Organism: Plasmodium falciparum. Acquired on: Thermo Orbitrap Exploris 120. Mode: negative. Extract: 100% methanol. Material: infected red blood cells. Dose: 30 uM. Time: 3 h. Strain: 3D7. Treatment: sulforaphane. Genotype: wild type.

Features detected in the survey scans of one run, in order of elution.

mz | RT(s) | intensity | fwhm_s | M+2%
239.140 | 352 | 5.5e5 | 52 | -
235.121 | 352 | 5.4e5 | 59 | -
228.205 | 352 | 5.0e5 | 70 | -
400.253 | 352 | 4.4e5 | 44 | -
462.246 | 352 | 1.2e5 | 27 | -
317.139 | 352 | 7.1e4 | 10 | -
153.992 | 352 | 6.8e4 | 49 | -
309.170 | 353 | 1.6e5 | 47 | -
207.012 | 353 | 1.2e5 | 17 | -
293.187 | 354 | 8.5e4 | 5 | -
705.473 | 354 | 7.7e4 | 13 | -
221.155 | 355 | 6.8e5 | 68 | -
381.203 | 355 | 5.0e5 | 56 | -
196.984 | 355 | 1.9e5 | 45 | -
435.227 | 355 | 9.8e4 | 29 | -
280.183 | 355 | 7.8e4 | 31 | -
283.256 | 355 | 6.5e4 | 7 | -
421.227 | 355 | 1.6e5 | 35 | -
859.535 | 355 | 1.6e5 | 59 | -
328.155 | 355 | 1.5e5 | 51 | -
237.109 | 355 | 1.2e5 | 54 | -
496.307 | 355 | 1.1e5 | 48 | -
262.145 | 355 | 7.9e4 | 35 | -
393.263 | 355 | 7.7e4 | 22 | -
224.093 | 355 | 7.2e4 | 16 | -
481.332 | 355 | 6.7e4 | 13 | -
311.223 | 355 | 6.4e4 | 14 | -
319.231 | 356 | 2.9e5 | 68 | -
886.554 | 356 | 1.6e5 | 22 | -
75.010 | 356 | 1.3e5 | 8 | -
379.753 | 356 | 8.1e4 | 17 | -
211.098 | 357 | 1.5e5 | 36 | -
71.014 | 357 | 1.2e5 | 29 | -
241.145 | 357 | 8.4e4 | 50 | -
361.260 | 357 | 7.9e4 | 57 | -
461.160 | 357 | 7.2e4 | 47 | -
254.103 | 357 | 6.4e4 | 29 | -
93.034 | 358 | 1.4e5 | 217 | -
222.158 | 358 | 1.1e5 | 54 | -
253.144 | 358 | 1.1e5 | 37 | -
222.085 | 358 | 6.8e4 | 42 | -
495.323 | 359 | 2.0e5 | 46 | -
353.200 | 359 | 1.4e5 | 61 | -
239.092 | 359 | 1.3e5 | 24 | -
728.524 | 359 | 8.1e4 | 20 | -
263.129 | 359 | 7.6e4 | 39 | -
180.992 | 359 | 6.7e4 | 8 | -
593.355 | 359 | 6.7e4 | 27 | -
279.180 | 360 | 4.3e5 | 77 | -
265.148 | 360 | 3.5e5 | 62 | -
135.971 | 360 | 2.8e5 | 23 | -
144.965 | 360 | 2.2e5 | 84 | -
782.498 | 360 | 2.1e5 | 48 | -
691.458 | 360 | 1.8e5 | 37 | -
205.867 | 360 | 1.7e5 | 15 | -
722.513 | 360 | 1.6e5 | 18 | -
213.161 | 360 | 1.6e5 | 26 | -
105.936 | 360 | 1.6e5 | 29 | -
275.093 | 360 | 1.2e5 | 15 | -
279.191 | 360 | 1.1e5 | 24 | -
571.368 | 360 | 1.0e5 | 34 | -
836.598 | 360 | 8.6e4 | 20 | -
368.227 | 360 | 7.6e4 | 40 | -
903.611 | 360 | 7.2e4 | 19 | -
761.517 | 361 | 6.6e5 | 43 | -
394.270 | 361 | 1.9e5 | 11 | -
90.010 | 361 | 1.8e5 | 169 | -
911.566 | 361 | 1.5e5 | 22 | -
267.109 | 361 | 1.4e5 | 25 | -
809.575 | 361 | 1.1e5 | 10 | -
843.559 | 361 | 1.0e5 | 18 | -
209.155 | 361 | 7.8e4 | 47 | -
391.297 | 362 | 1.7e5 | 34 | -
87.617 | 363 | 3.3e5 | 18 | -
342.134 | 363 | 1.5e5 | 41 | -
625.418 | 363 | 9.4e4 | 31 | -
585.383 | 363 | 8.5e4 | 17 | -
112.052 | 363 | 7.1e4 | 18 | -
784.514 | 364 | 5.8e5 | 51 | -
838.561 | 364 | 4.9e5 | 48 | 19
809.518 | 364 | 3.7e5 | 54 | -
865.572 | 364 | 3.7e5 | 54 | -
819.624 | 364 | 2.9e5 | 14 | -
389.270 | 364 | 2.2e5 | 62 | -
700.529 | 364 | 2.1e5 | 16 | -
762.528 | 364 | 1.9e5 | 22 | -
887.566 | 364 | 1.6e5 | 59 | -
90.060 | 364 | 1.5e5 | 52 | -
887.686 | 364 | 1.5e5 | 25 | -
145.087 | 364 | 1.4e5 | 8 | -
833.519 | 364 | 1.4e5 | 54 | -
239.112 | 364 | 1.3e5 | 45 | -
752.558 | 364 | 1.3e5 | 13 | -
87.729 | 364 | 1.2e5 | 30 | -
95.953 | 364 | 1.1e5 | 57 | -
783.502 | 364 | 1.1e5 | 44 | -
775.532 | 364 | 1.1e5 | 24 | -
87.393 | 364 | 1.0e5 | 43 | -
311.169 | 364 | 1.0e5 | 43 | -
107.934 | 364 | 9.8e4 | 17 | -
88.285 | 364 | 7.8e4 | 12 | -
325.185 | 364 | 7.7e4 | 23 | -
884.538 | 364 | 7.5e4 | 39 | -
269.103 | 365 | 4.2e5 | 12 | -
327.181 | 365 | 3.3e5 | 20 | -
846.643 | 365 | 2.2e5 | 13 | -
903.718 | 365 | 2.1e5 | 14 | -
748.529 | 365 | 2.0e5 | 16 | -
713.496 | 365 | 1.9e5 | 15 | -
203.869 | 365 | 1.8e5 | 18 | -
727.584 | 365 | 1.8e5 | 11 | -
94.290 | 365 | 1.7e5 | 15 | -
791.556 | 365 | 1.4e5 | 25 | -
802.560 | 365 | 1.2e5 | 12 | -
418.187 | 365 | 8.2e4 | 39 | -
850.555 | 365 | 7.3e4 | 28 | -
984.724 | 365 | 6.2e4 | 5 | -
736.533 | 365 | 3.1e5 | 11 | -
777.579 | 365 | 2.1e5 | 9 | -
97.299 | 365 | 2.0e5 | 11 | -
671.466 | 365 | 1.8e5 | 24 | -
899.686 | 365 | 1.3e5 | 12 | -
132.992 | 365 | 1.3e5 | 30 | -
793.541 | 365 | 1.1e5 | 15 | -
725.513 | 365 | 9.8e4 | 5 | -
138.020 | 365 | 9.6e4 | 21 | -
144.992 | 365 | 9.5e4 | 16 | -
207.139 | 365 | 9.4e4 | 46 | -
774.547 | 365 | 9.3e4 | 7 | -
808.514 | 366 | 5.9e5 | 56 | -
837.548 | 366 | 5.1e5 | 56 | -
862.554 | 366 | 4.8e5 | 65 | -
699.497 | 366 | 4.2e5 | 16 | -
901.702 | 366 | 3.7e5 | 12 | -
885.550 | 366 | 3.4e5 | 73 | -
87.617 | 366 | 3.1e5 | 5 | -
367.224 | 366 | 3.1e5 | 48 | -
842.556 | 366 | 2.4e5 | 17 | -
325.156 | 366 | 1.7e5 | 27 | -
859.655 | 366 | 1.7e5 | 11 | -
199.007 | 366 | 1.5e5 | 7 | -
801.577 | 366 | 1.4e5 | 6 | -
723.498 | 366 | 1.2e5 | 10 | -
807.559 | 366 | 1.2e5 | 10 | -
382.206 | 366 | 1.2e5 | 35 | -
700.565 | 366 | 1.1e5 | 13 | -
97.411 | 366 | 1.0e5 | 11 | -
772.514 | 366 | 8.3e4 | 5 | -
94.185 | 366 | 8.1e4 | 8 | -
856.691 | 366 | 7.8e4 | 11 | -
251.096 | 366 | 7.5e4 | 46 | -
871.655 | 367 | 7.0e5 | 16 | -
861.671 | 367 | 4.9e5 | 15 | -
749.547 | 367 | 4.9e5 | 8 | -
819.559 | 367 | 4.5e5 | 15 | -
192.584 | 367 | 4.3e5 | 4 | -
751.548 | 367 | 4.1e5 | 14 | -
616.471 | 367 | 4.0e5 | 12 | -
845.639 | 367 | 3.9e5 | 13 | -
84.841 | 367 | 3.9e5 | 11 | -
860.611 | 367 | 3.8e5 | 8 | -
761.545 | 367 | 3.5e5 | 11 | -
726.581 | 367 | 3.5e5 | 15 | -
844.572 | 367 | 3.3e5 | 16 | -
728.560 | 367 | 3.1e5 | 27 | -
728.597 | 367 | 3.0e5 | 12 | -
97.076 | 367 | 2.9e5 | 12 | -
758.498 | 367 | 2.6e5 | 42 | -
820.622 | 367 | 2.1e5 | 11 | -
889.702 | 367 | 1.9e5 | 10 | -
868.572 | 367 | 1.9e5 | 15 | -
241.156 | 367 | 1.7e5 | 9 | -
776.562 | 367 | 1.7e5 | 23 | -
849.552 | 367 | 1.6e5 | 9 | -
872.602 | 367 | 1.5e5 | 7 | -
789.575 | 367 | 1.5e5 | 12 | -
675.498 | 367 | 1.5e5 | 5 | -
719.533 | 367 | 1.5e5 | 14 | -
84.952 | 367 | 1.4e5 | 10 | -
854.676 | 367 | 1.4e5 | 7 | -
747.565 | 367 | 1.4e5 | 11 | -
97.187 | 367 | 1.3e5 | 11 | -
642.487 | 367 | 1.2e5 | 6 | -
91.287 | 367 | 1.2e5 | 15 | -
957.695 | 367 | 1.2e5 | 11 | -
780.540 | 367 | 1.1e5 | 8 | -
888.569 | 367 | 1.1e5 | 18 | -
697.482 | 367 | 1.1e5 | 9 | -
183.992 | 367 | 8.5e4 | 28 | -
94.402 | 367 | 7.7e4 | 12 | -
81.059 | 368 | 6.7e5 | 8 | -
137.024 | 368 | 6.5e5 | 5 | -
717.485 | 368 | 4.4e5 | 10 | -
82.616 | 368 | 4.2e5 | 7 | -
588.308 | 368 | 3.0e5 | 6 | -
732.521 | 368 | 1.9e5 | 13 | -
497.168 | 368 | 1.9e5 | 8 | -
439.329 | 368 | 1.6e5 | 6 | -
82.728 | 368 | 1.5e5 | 5 | -
84.173 | 368 | 1.4e5 | 5 | -
690.509 | 368 | 1.4e5 | 15 | -
904.721 | 368 | 1.2e5 | 12 | -
237.113 | 369 | 3.5e5 | 6 | -
647.466 | 369 | 2.8e5 | 14 | -
81.170 | 369 | 2.7e5 | 5 | -
763.512 | 369 | 1.5e5 | 7 | -
582.342 | 370 | 5.8e5 | 5 | -
386.183 | 370 | 4.1e5 | 10 | -
771.569 | 370 | 4.1e5 | 7 | -
129.092 | 370 | 2.7e5 | 11 | -
157.051 | 371 | 6.9e5 | 5 | -
903.666 | 371 | 6.8e5 | 3 | -
226.158 | 371 | 6.7e5 | 4 | -
540.331 | 371 | 6.7e5 | 5 | -
228.160 | 371 | 6.6e5 | 4 | -
199.097 | 371 | 6.2e5 | 7 | -
241.072 | 371 | 5.9e5 | 5 | -
254.103 | 371 | 5.8e5 | 4 | -
503.353 | 371 | 5.8e5 | 5 | -
268.167 | 371 | 5.5e5 | 5 | -
152.072 | 371 | 5.1e5 | 5 | -
526.316 | 371 | 5.0e5 | 5 | -
448.307 | 371 | 5.0e5 | 4 | -
542.347 | 371 | 4.5e5 | 4 | -
517.368 | 371 | 4.5e5 | 5 | -
129.056 | 371 | 4.2e5 | 5 | -
750.496 | 371 | 4.2e5 | 4 | -
663.427 | 371 | 4.0e5 | 7 | -
157.087 | 371 | 3.8e5 | 5 | -
243.124 | 371 | 3.5e5 | 5 | -
313.238 | 371 | 3.1e5 | 5 | -
467.324 | 371 | 2.9e5 | 5 | -
759.497 | 371 | 2.7e5 | 5 | -
241.144 | 371 | 2.6e5 | 6 | -
568.362 | 371 | 2.5e5 | 5 | -
229.072 | 371 | 2.1e5 | 5 | -
111.000 | 371 | 2.1e5 | 92 | -
531.384 | 371 | 2.0e5 | 6 | -
871.589 | 371 | 1.7e5 | 5 | -
525.236 | 372 | 6.5e5 | 4 | -
226.108 | 372 | 6.3e5 | 4 | -
213.077 | 372 | 6.1e5 | 5 | -
203.092 | 372 | 6.0e5 | 5 | -
965.666 | 372 | 5.8e5 | 4 | -
224.166 | 372 | 5.7e5 | 4 | -
205.108 | 372 | 5.5e5 | 5 | -
570.284 | 372 | 5.4e5 | 4 | -
411.274 | 372 | 5.3e5 | 4 | -
546.284 | 372 | 5.3e5 | 4 | -
215.092 | 372 | 5.0e5 | 5 | -
542.253 | 372 | 4.8e5 | 4 | -
173.046 | 372 | 4.6e5 | 5 | -
409.236 | 372 | 3.7e5 | 4 | -
359.171 | 372 | 3.5e5 | 3 | -
217.108 | 372 | 3.2e5 | 5 | -
596.403 | 372 | 3.2e5 | 3 | -
210.077 | 372 | 3.2e5 | 5 | -
259.119 | 372 | 3.0e5 | 4 | -
281.152 | 372 | 2.7e5 | 4 | -
715.471 | 372 | 2.7e5 | 23 | -
273.135 | 372 | 2.4e5 | 5 | -
435.252 | 372 | 2.4e5 | 4 | -
448.230 | 372 | 1.8e5 | 5 | -
471.262 | 373 | 6.4e5 | 5 | -
208.061 | 373 | 6.3e5 | 4 | -
357.062 | 373 | 6.0e5 | 3 | -
440.252 | 373 | 6.0e5 | 3 | -
457.246 | 373 | 6.0e5 | 4 | -
370.234 | 373 | 5.6e5 | 3 | -
201.124 | 373 | 4.9e5 | 4 | -
209.046 | 373 | 4.4e5 | 4 | -
186.114 | 373 | 4.0e5 | 3 | -
231.087 | 373 | 3.8e5 | 4 | -
187.109 | 373 | 3.5e5 | 17 | -
482.255 | 373 | 3.4e5 | 4 | -
87.045 | 373 | 3.3e5 | 7 | -
634.383 | 373 | 3.3e5 | 3 | -
247.119 | 373 | 3.2e5 | 6 | -
170.082 | 373 | 3.1e5 | 4 | -
233.103 | 373 | 2.9e5 | 3 | -
469.247 | 373 | 2.6e5 | 4 | -
147.066 | 373 | 2.5e5 | 4 | -
481.247 | 373 | 2.4e5 | 4 | -
181.062 | 373 | 1.9e5 | 3 | -
217.072 | 373 | 1.6e5 | 3 | -
380.257 | 374 | 5.1e5 | 4 | -
501.665 | 374 | 3.4e5 | 4 | -
516.182 | 374 | 2.3e5 | 3 | -
688.332 | 374 | 1.8e5 | 5 | -
198.041 | 374 | 1.6e5 | 4 | -
195.066 | 374 | 1.5e5 | 6 | -
137.036 | 374 | 1.5e5 | 6 | -
969.705 | 375 | 4.4e5 | 77 | -
714.423 | 375 | 1.3e5 | 5 | -
515.175 | 375 | 1.2e5 | 3 | -
81.170 | 375 | 1.1e5 | 76 | -
751.548 | 375 | 8.3e4 | 5 | -
955.689 | 375 | 6.3e5 | 69 | 21
76.012 | 375 | 2.6e5 | 18 | -
983.720 | 375 | 1.9e5 | 66 | -
77.013 | 375 | 7.2e4 | 13 | -
400.253 | 376 | 1.5e5 | 33 | -
327.181 | 376 | 7.7e4 | 51 | -
135.971 | 376 | 6.5e4 | 83 | -
639.445 | 376 | 6.3e4 | 18 | -
834.587 | 377 | 1.0e5 | 37 | -
865.573 | 377 | 9.0e4 | 33 | -
283.256 | 377 | 7.4e4 | 6 | -
849.662 | 377 | 6.5e4 | 13 | -
122.025 | 378 | 9.1e4 | 15 | -
901.702 | 378 | 8.2e4 | 26 | -
382.206 | 378 | 6.9e4 | 41 | -
796.562 | 378 | 6.4e4 | 57 | -
845.639 | 378 | 6.3e4 | 31 | -
297.047 | 379 | 1.5e5 | 275 | -
767.544 | 379 | 1.1e5 | 62 | -
765.528 | 379 | 1.0e5 | 43 | -
255.241 | 379 | 6.3e4 | 9 | -
744.555 | 380 | 3.0e5 | 47 | -
850.609 | 380 | 1.2e5 | 48 | -
194.869 | 380 | 1.2e5 | 67 | -
741.527 | 380 | 7.7e4 | 38 | -
586.328 | 381 | 4.1e5 | 15 | -
133.992 | 381 | 1.7e5 | 11 | -
862.554 | 381 | 9.9e4 | 74 | -
214.833 | 381 | 6.8e4 | 82 | -
748.527 | 381 | 6.5e4 | 33 | -
367.224 | 382 | 1.1e5 | 40 | -
712.493 | 382 | 1.0e5 | 13 | -
844.572 | 382 | 9.8e4 | 36 | -
304.236 | 382 | 6.6e4 | 104 | -
536.236 | 383 | 7.5e4 | 15 | -
328.155 | 383 | 7.0e4 | 57 | -
587.202 | 383 | 6.8e4 | 82 | -
255.224 | 383 | 6.5e4 | 74 | -
288.157 | 383 | 6.2e4 | 19 | -
469.278 | 384 | 7.9e4 | 14 | -
495.323 | 384 | 7.8e4 | 36 | -
90.010 | 385 | 9.6e4 | 54 | -
168.067 | 385 | 3.0e5 | 8 | -
196.867 | 385 | 1.0e5 | 78 | -
295.182 | 385 | 8.1e4 | 26 | -
764.525 | 386 | 1.9e5 | 71 | -
75.010 | 386 | 1.3e5 | 5 | -
847.590 | 387 | 1.1e5 | 60 | -
389.270 | 387 | 9.6e4 | 77 | -
283.256 | 387 | 6.4e4 | 13 | -
255.089 | 388 | 7.7e4 | 15 | -
462.246 | 389 | 8.2e4 | 75 | -
267.146 | 390 | 2.2e5 | 19 | -
309.170 | 390 | 7.7e4 | 31 | -
308.125 | 391 | 6.9e5 | 19 | 7
747.519 | 391 | 7.3e4 | 63 | -
257.240 | 392 | 1.3e5 | 92 | -
189.132 | 392 | 7.0e4 | 30 | -
217.119 | 393 | 3.2e5 | 28 | -
115.040 | 393 | 2.0e5 | 24 | -
669.456 | 393 | 1.3e5 | 25 | -
746.539 | 394 | 7.9e4 | 54 | -
529.242 | 394 | 7.1e4 | 12 | -
255.241 | 394 | 6.7e4 | 12 | -
225.168 | 394 | 6.7e4 | 15 | -
451.350 | 394 | 6.5e4 | 10 | -
504.356 | 394 | 6.5e4 | 63 | -
736.493 | 395 | 7.3e4 | 57 | -
819.559 | 395 | 9.0e4 | 62 | -
813.548 | 395 | 8.0e4 | 72 | -
438.236 | 397 | 8.7e4 | 25 | -
299.202 | 397 | 6.5e4 | 110 | -
761.358 | 398 | 8.3e4 | 15 | -
186.056 | 400 | 3.6e5 | 14 | -
623.268 | 401 | 9.7e4 | 14 | -
616.372 | 402 | 9.9e4 | 50 | -
142.066 | 402 | 6.7e4 | 13 | -
105.936 | 404 | 2.5e5 | 106 | -
589.328 | 404 | 2.3e5 | 36 | -
740.524 | 404 | 1.4e5 | 44 | -
863.170 | 404 | 6.7e4 | 14 | -
220.147 | 405 | 6.7e4 | 57 | -
451.349 | 405 | 6.6e4 | 9 | -
773.486 | 405 | 6.5e4 | 67 | -
746.516 | 407 | 1.2e5 | 60 | -
792.557 | 407 | 6.8e4 | 48 | -
585.204 | 407 | 6.5e4 | 5 | -
107.934 | 408 | 1.3e5 | 98 | -
178.051 | 408 | 1.2e5 | 13 | -
590.332 | 408 | 7.1e4 | 35 | -
255.242 | 408 | 6.3e4 | 19 | -
93.020 | 409 | 8.3e4 | 12 | -
424.220 | 409 | 7.3e4 | 12 | -
569.265 | 411 | 4.3e5 | 57 | -
218.103 | 411 | 1.8e5 | 15 | -
169.098 | 412 | 1.6e5 | 80 | -
732.529 | 412 | 8.0e4 | 14 | -
534.117 | 414 | 3.7e5 | 16 | 13
618.391 | 414 | 6.6e4 | 37 | -
385.173 | 415 | 1.4e5 | 25 | -
570.268 | 415 | 1.2e5 | 36 | -
701.392 | 418 | 2.8e5 | 16 | -
549.306 | 418 | 6.6e4 | 40 | -
